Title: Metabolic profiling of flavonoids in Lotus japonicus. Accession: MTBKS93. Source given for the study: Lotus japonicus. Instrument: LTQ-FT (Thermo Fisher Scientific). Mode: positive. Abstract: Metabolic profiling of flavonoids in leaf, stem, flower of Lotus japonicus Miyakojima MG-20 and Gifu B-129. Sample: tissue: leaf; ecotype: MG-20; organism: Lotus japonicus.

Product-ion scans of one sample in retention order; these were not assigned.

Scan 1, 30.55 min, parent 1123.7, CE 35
mz,intensity
863.5,2
994.6,7
995.5,4
1037.7,4
1038.7,2
1065.6,100
1066.6,60
1067.7,21
1095.7,4
1105.7,22
1106.7,13
1107.6,6

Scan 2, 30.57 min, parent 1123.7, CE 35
mz,intensity
863.5,3
994.6,7
995.6,5
1037.6,3
1038.7,3
1065.6,100
1066.6,57
1067.7,19
1095.6,4
1096.6,2
1105.7,20
1106.6,13
1107.7,6

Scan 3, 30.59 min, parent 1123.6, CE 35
mz,intensity
863.5,3
994.6,8
995.6,4
1037.7,3
1038.6,3
1065.6,100
1066.7,60
1067.6,16
1095.5,4
1096.7,2
1105.6,24
1106.7,17
1107.8,3

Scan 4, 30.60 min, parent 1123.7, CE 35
mz,intensity
863.4,3
898.5,2
994.6,5
995.6,5
1037.6,4
1038.7,3
1065.6,100
1066.6,64
1067.7,20
1095.7,3
1096.6,2
1105.7,25
1106.7,15
1107.7,5

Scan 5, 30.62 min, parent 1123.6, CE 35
mz,intensity
863.5,2
994.6,6
995.6,4
1037.7,5
1065.6,100
1066.7,65
1067.7,19
1095.6,3
1105.7,27
1106.7,17
1107.8,5

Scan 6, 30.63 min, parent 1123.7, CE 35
mz,intensity
994.6,7
995.6,3
1037.7,4
1038.8,3
1065.6,100
1066.6,60
1067.6,18
1095.6,4
1096.6,2
1105.7,25
1106.7,16
1107.7,5

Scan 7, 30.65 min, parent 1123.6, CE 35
mz,intensity
863.4,3
994.5,8
995.6,4
1037.7,3
1038.6,3
1065.6,100
1066.7,60
1067.8,19
1095.6,4
1096.6,2
1105.6,24
1106.7,16
1107.8,5

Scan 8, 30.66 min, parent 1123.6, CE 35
mz,intensity
863.6,3
994.6,6
995.6,5
1037.7,4
1038.7,2
1065.6,100
1066.6,61
1067.6,18
1095.6,3
1096.7,2
1105.6,23
1106.7,15
1107.7,6

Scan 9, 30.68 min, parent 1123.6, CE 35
mz,intensity
863.4,2
864.5,3
994.7,9
995.7,4
1037.6,4
1038.7,3
1065.6,100
1066.7,63
1067.7,18
1095.6,2
1096.6,3
1105.7,24
1106.7,16
1107.8,5

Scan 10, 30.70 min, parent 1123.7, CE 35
mz,intensity
863.5,2
994.6,7
995.6,5
1037.7,3
1038.7,2
1065.7,100
1066.6,58
1067.8,20
1095.7,3
1105.7,22
1106.7,11
1107.8,5

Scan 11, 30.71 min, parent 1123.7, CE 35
mz,intensity
863.4,3
994.6,7
995.6,4
1037.6,4
1038.6,3
1065.7,100
1066.6,59
1067.6,19
1095.6,4
1096.7,3
1105.7,21
1106.7,14
1107.6,4

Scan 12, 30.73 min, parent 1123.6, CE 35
mz,intensity
863.4,3
994.6,8
995.6,4
1037.6,4
1038.7,2
1065.6,100
1066.6,64
1067.7,19
1095.5,3
1096.7,3
1105.6,26
1106.6,16
1107.7,5

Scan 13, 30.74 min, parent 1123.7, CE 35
mz,intensity
863.5,2
994.6,8
995.6,4
1037.6,4
1038.6,2
1065.6,100
1066.6,62
1067.7,18
1095.6,3
1096.7,2
1105.6,23
1106.7,16
1107.7,5

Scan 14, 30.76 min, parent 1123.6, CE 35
mz,intensity
898.5,3
994.7,7
995.6,5
1037.6,3
1038.6,3
1065.6,100
1066.6,60
1067.7,16
1095.7,4
1105.6,22
1106.7,15
1107.7,5

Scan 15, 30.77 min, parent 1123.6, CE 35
mz,intensity
863.5,3
898.5,2
994.6,8
995.7,4
1037.7,3
1038.7,3
1065.6,100
1066.6,57
1067.7,18
1095.7,3
1096.6,2
1105.7,20
1106.7,13
1107.8,6

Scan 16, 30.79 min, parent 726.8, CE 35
mz,intensity
287.1,46
433.0,100
449.2,9
581.1,6
594.9,29

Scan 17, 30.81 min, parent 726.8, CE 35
mz,intensity
287.1,47
375.2,2
433.0,100
449.1,11
581.2,7
594.9,29

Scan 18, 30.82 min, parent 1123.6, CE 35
mz,intensity
863.5,3
994.5,6
995.5,4
1037.6,3
1038.7,3
1065.6,100
1066.6,54
1067.7,18
1095.7,4
1105.6,21
1106.6,16
1107.7,6

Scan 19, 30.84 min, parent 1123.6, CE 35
mz,intensity
863.5,3
994.6,7
995.6,4
1037.5,3
1038.5,2
1065.6,100
1066.6,65
1067.7,18
1095.6,3
1096.6,3
1105.7,24
1106.6,13
1107.8,6

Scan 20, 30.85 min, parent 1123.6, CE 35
mz,intensity
994.6,7
995.6,4
1037.6,3
1038.6,2
1065.6,100
1066.7,65
1067.6,18
1095.7,4
1105.6,27
1106.7,13
1107.8,6

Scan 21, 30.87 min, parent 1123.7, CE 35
mz,intensity
863.4,2
994.6,8
995.6,4
1037.6,4
1038.6,2
1065.6,100
1066.6,55
1067.6,16
1095.6,3
1105.7,22
1106.7,14
1107.7,5

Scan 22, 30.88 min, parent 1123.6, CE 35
mz,intensity
863.4,3
898.6,2
994.6,6
995.7,4
1037.7,4
1038.6,3
1065.7,100
1066.6,60
1067.6,21
1095.7,3
1096.7,3
1105.7,24
1106.8,16
1107.7,4

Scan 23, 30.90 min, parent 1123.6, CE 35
mz,intensity
994.6,9
995.6,4
1037.7,4
1038.7,3
1065.7,100
1066.6,64
1067.6,18
1095.7,3
1096.7,2
1105.7,23
1106.7,16
1107.7,5

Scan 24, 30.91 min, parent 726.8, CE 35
mz,intensity
287.1,42
433.1,100
449.2,4
581.1,2
594.3,3
595.0,37

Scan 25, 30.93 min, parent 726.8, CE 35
mz,intensity
287.1,43
433.0,100
449.1,2
581.1,2
594.9,36

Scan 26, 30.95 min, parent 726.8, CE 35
mz,intensity
287.1,42
433.0,100
449.1,3
581.1,2
594.8,42

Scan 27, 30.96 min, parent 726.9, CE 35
mz,intensity
287.1,45
433.0,100
449.2,2
581.2,3
594.9,41

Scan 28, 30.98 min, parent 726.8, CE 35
mz,intensity
287.1,43
433.0,100
449.2,3
581.2,2
594.9,42

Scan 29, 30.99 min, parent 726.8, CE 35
mz,intensity
287.1,42
433.0,100
449.2,2
581.1,2
594.9,38

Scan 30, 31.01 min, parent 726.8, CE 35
mz,intensity
287.1,44
433.0,100
449.1,2
581.1,4
594.3,3
595.0,38
